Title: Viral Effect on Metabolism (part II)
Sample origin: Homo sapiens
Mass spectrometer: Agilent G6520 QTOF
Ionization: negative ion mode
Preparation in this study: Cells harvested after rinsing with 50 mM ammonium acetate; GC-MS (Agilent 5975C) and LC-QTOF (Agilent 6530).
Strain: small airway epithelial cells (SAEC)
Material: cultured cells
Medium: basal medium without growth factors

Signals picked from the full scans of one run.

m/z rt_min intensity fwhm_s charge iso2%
414.253 26.92 2.1e3 90 - -
497.286 26.92 1.5e3 12 1 -
415.274 26.92 1.4e3 10 - -
635.363 26.92 1.4e3 47 1 -
279.234 26.92 1.1e3 9 - -
594.962 26.94 2.8e3 9 - -
391.250 26.94 2.2e3 56 - -
480.968 26.94 2.1e3 9 - -
489.288 26.94 1.9e3 29 - -
530.966 26.94 1.7e3 10 - -
418.258 26.94 1.6e3 7 - -
515.276 26.94 1.2e3 13 - -
259.921 26.94 1.1e3 22 - -
601.351 26.94 1.1e3 14 - -
580.963 26.94 1.1e3 13 - -
488.291 26.94 9.8e2 28 - -
644.959 26.96 2.4e3 14 - -
253.070 26.96 2.3e3 62 - -
417.271 26.96 1.8e3 68 - -
663.347 26.96 1.3e3 43 - -
278.155 26.96 1.2e3 36 - -
593.338 26.96 1.2e3 45 - -
465.287 26.96 1.2e3 25 - -
513.287 26.96 1.1e3 8 - -
775.435 26.96 1.0e3 44 - -
365.231 26.97 2.4e3 31 - -
448.270 26.97 2.1e3 78 - -
445.291 26.97 1.8e3 27 - -
291.101 26.97 1.8e3 33 - -
625.393 26.97 1.3e3 55 - -
437.267 26.97 1.2e3 21 - -
401.284 26.97 1.1e3 9 - -
199.170 26.99 1.5e3 41 - -
490.303 26.99 1.4e3 26 - -
464.289 26.99 1.3e3 17 - -
584.335 26.99 1.2e3 40 - -
255.024 26.99 1.2e3 39 - -
485.268 26.99 1.2e3 16 - -
235.110 26.99 9.9e2 21 - -
297.153 27.01 2.2e3 10 - -
293.176 27.01 1.4e3 41 - -
263.040 27.01 1.3e3 39 - -
439.110 27.01 1.0e3 9 - -
261.126 27.02 1.2e3 14 - -
352.037 27.02 1.1e3 12 - -
430.253 27.02 1.0e3 12 - -
665.332 27.02 9.9e2 21 - -
463.294 27.04 2.9e3 53 - -
262.075 27.04 1.5e3 65 - -
538.329 27.04 1.1e3 37 - -
471.275 27.04 1.0e3 28 - -
225.078 27.04 1.0e3 11 - -
469.253 27.04 1.0e3 19 - -
286.048 27.06 1.3e3 30 - -
211.065 27.06 9.7e2 47 - -
196.995 27.07 2.4e3 86 - -
311.169 27.07 1.6e3 18 - -
194.979 27.07 1.1e3 12 - -
483.277 27.07 9.9e2 16 - -
269.248 27.07 9.7e2 23 - -
470.254 27.09 1.5e3 33 - -
409.276 27.09 1.3e3 9 - -
462.283 27.11 1.2e3 7 - -
446.275 27.11 1.1e3 11 - -
501.665 27.12 1.5e3 18 - -
220.065 27.14 1.4e3 75 - -
307.011 27.14 1.2e3 22 - -
307.016 27.16 1.1e3 11 - -
461.290 27.17 2.5e3 64 - -
383.119 27.17 9.7e2 76 - -
176.929 27.19 1.0e3 17 - -
418.251 27.21 1.4e3 67 - -
365.109 27.22 1.5e3 163 - -
195.034 27.22 1.5e3 54 - -
318.148 27.22 1.3e3 116 - -
423.278 27.22 1.2e3 7 - -
341.028 27.22 1.2e3 9 - -
286.101 27.22 9.7e2 23 - -
291.099 27.24 1.4e3 20 - -
445.278 27.24 1.1e3 17 - -
361.193 27.24 9.8e2 32 - -
365.235 27.26 1.7e3 17 - -
345.088 27.26 1.6e3 223 - -
254.026 27.27 1.3e3 18 - -
1030.353 27.29 1.2e3 17 1 -
514.672 27.31 2.2e3 19 2 -
515.173 27.31 1.2e3 12 - -
178.984 27.31 1.0e3 17 - -
489.290 27.32 1.2e3 19 - -
337.234 27.34 1.5e3 37 - -
269.248 27.34 1.1e3 31 - -
180.993 27.36 1.4e3 59 - -
194.935 27.37 2.5e3 18 - -
473.284 27.37 1.8e3 60 - -
225.075 27.37 1.1e3 7 - -
610.352 27.41 9.9e2 38 - -
168.966 27.41 9.7e2 26 - -
404.232 27.42 1.3e3 46 - -
423.271 27.42 1.1e3 9 - -
196.905 27.44 9.9e2 28 - -
